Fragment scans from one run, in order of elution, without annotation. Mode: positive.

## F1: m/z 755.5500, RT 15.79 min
# large
184.0730	570.5455
# medium
185.0766
# small
124.9996	225.2209	272.2960	299.2570	346.3320	359.3275	755.5410

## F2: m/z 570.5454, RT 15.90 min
# large
225.1842	272.3103
# medium
254.2966	328.3727	496.4789	514.3187
# small
135.0937	149.1266	513.4489	553.4465

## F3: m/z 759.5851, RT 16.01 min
# large
184.0730
# medium
185.0768	640.4341
# small
106.9495	123.9380	281.0511	282.0556	299.0605	335.2146	342.0132	355.0704	415.0288	444.2173	474.4632	478.7515	524.3115	612.5591	639.4374	653.1365	657.9501	700.4728	714.6407

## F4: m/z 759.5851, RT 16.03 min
# large
184.1482	281.0221	282.0079	430.1600	503.2515	504.2198	618.8241	629.2291	699.6882	700.5729	701.5027	729.8354	741.6536	742.5215
# medium
283.0482	489.2391	502.3710	505.2459	619.6187	685.5511	698.6636	740.8561

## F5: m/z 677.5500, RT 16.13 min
# large
184.0730
# medium
185.0766	186.0772
# small
124.9995

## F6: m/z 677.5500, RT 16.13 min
# large
184.0665
# medium
185.0447	186.0584	659.6014
# small
658.7482

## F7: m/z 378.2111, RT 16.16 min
# large
97.0436	99.1337	115.1351	157.0918	248.2141	360.1839	361.2209
# medium
101.1166	111.0408	113.1129	123.1276	140.9654	155.1230	318.1005	343.2143
# small
142.0885	151.1208	159.1421	171.0877	195.1754	231.2441	342.3217

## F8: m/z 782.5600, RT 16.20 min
# large
184.0714
# medium
185.0402
# small
186.0640	697.7235

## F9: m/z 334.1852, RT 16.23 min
# large
169.1269	171.1404	316.2758	317.2098
# medium
98.9926	113.0891	123.0609	131.1227	139.0826	149.0784	157.1541	167.1663	215.2054	274.1271	292.2090	298.3497	299.2124
# small
111.1328	143.1172	243.1882	271.1342	275.1521

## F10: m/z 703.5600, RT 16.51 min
# large
184.1001
# medium
185.0661	685.6127
# small
186.0582	684.5758	686.6669

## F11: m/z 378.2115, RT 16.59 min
# large
99.0880	113.0806	115.0630	141.1100	157.0669	248.2106	360.2800	361.1818
# medium
101.0782	111.0795	123.1662	142.1125	231.1617	289.8640	318.1401	320.2712	332.3404	343.2510
# small
159.1545	181.1629	191.2188	336.2132

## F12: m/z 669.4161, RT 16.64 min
# large
311.2602	425.2903	539.3531	581.3414	609.3790	611.3517	651.5998
# medium
251.1597	284.3319	341.3633	351.1748	365.1945	367.3361	439.1821	441.1336	483.3585	523.4259	537.4508	593.4963	595.4365	634.1686	652.4904

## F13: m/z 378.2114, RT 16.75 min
# large
99.0466	115.0847	248.0339	360.3835	361.1980
# medium
101.0620	111.1433	113.1447	123.1106	125.0734	141.1490	142.1092	157.1571	318.2077	343.3496	359.3798	369.2883
# small
132.1592	159.1487	171.1863	334.3578	350.2719

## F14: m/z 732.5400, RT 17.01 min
# large
184.0658
# medium
185.0560	186.0281
# small
591.5745	697.6485	713.7953	714.7302	715.6122	732.5378

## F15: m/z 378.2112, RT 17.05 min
# large
99.0418	115.1373	156.9975	248.1837	360.2683	361.1328
# medium
85.0766	95.1335	97.1142	111.1345	113.0789	123.1438	131.0491	137.1278	141.0856	155.1095	231.2586	318.2243	342.3040	343.1693
# small
151.1481	195.1841

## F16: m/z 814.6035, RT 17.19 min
# large
146.9815	631.4677
# medium
184.0729	609.4859	755.4604
# small
95.0855	109.1007	341.3037	342.3080	343.3106	427.2198	504.2414	513.2366	629.5415	814.6044

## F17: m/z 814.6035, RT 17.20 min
# large
755.4980
# medium
629.5817	631.4914	756.5706
# small
627.6545	628.5790	796.7943

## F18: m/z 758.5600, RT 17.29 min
# large
184.0292
# medium
185.0102
# small
186.0408	758.5681

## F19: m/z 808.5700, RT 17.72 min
# large
183.9983	748.5383
# medium
185.0423	747.6316	749.4922
# small
186.0367	523.3776	623.5998	624.5410	625.4867	746.6801

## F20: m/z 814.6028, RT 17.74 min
# large
629.6003	756.5959
# medium
627.5951	628.6309	673.5505
# small
184.1321	342.3326	502.3897	503.3512	504.4415	524.3583	630.3376	662.8646	674.6541	754.5920	755.5868	771.2014	778.5847	779.6270	795.9537	796.6321	797.6154

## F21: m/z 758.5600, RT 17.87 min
# large
184.0475
# medium
185.0667
# small
186.1042	634.6406

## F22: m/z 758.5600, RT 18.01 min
# large
184.0929
# medium
185.0430
# small
186.0374

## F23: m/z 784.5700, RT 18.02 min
# large
184.0615
# medium
185.0376	724.5859	725.5815
# small
186.0475	723.6345

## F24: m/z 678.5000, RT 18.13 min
# large
184.0729	537.4770
# medium
535.4704	536.4739
# small
95.0848	97.1006	109.1010	110.1051	111.1154	121.1003	122.1042	133.0860	135.1161	209.1901	210.1934	253.2539	254.2558	291.2317	315.1302	320.2341	655.3374	678.4958

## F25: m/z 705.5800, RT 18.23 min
# large
184.0769
# medium
185.0420	687.6258
# small
186.0433	686.5644

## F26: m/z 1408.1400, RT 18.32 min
# large
703.7382	704.6593	886.8270	887.7717
# medium
705.6274	888.7223
# small
367.1982	685.7131	686.7078	717.6871	718.7084	807.8625

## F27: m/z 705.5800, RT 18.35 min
# large
184.0729
# medium
185.0765	186.0771
# small
124.9995

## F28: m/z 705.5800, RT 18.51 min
# large
184.0730
# medium
185.0766	186.0774
# small
124.9996

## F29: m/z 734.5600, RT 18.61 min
# large
184.0484
# medium
185.0182	186.0139

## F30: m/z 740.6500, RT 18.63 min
# large
184.0885
# medium
185.0581	722.7455
# small
186.0430	500.4641	599.5583	681.5661	710.9756	711.7518	721.7599	723.6067

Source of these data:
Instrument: LTQ Velos ETD
Run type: pooled QC
Method: LC-MS/MS lipidomics, positive mode
Title: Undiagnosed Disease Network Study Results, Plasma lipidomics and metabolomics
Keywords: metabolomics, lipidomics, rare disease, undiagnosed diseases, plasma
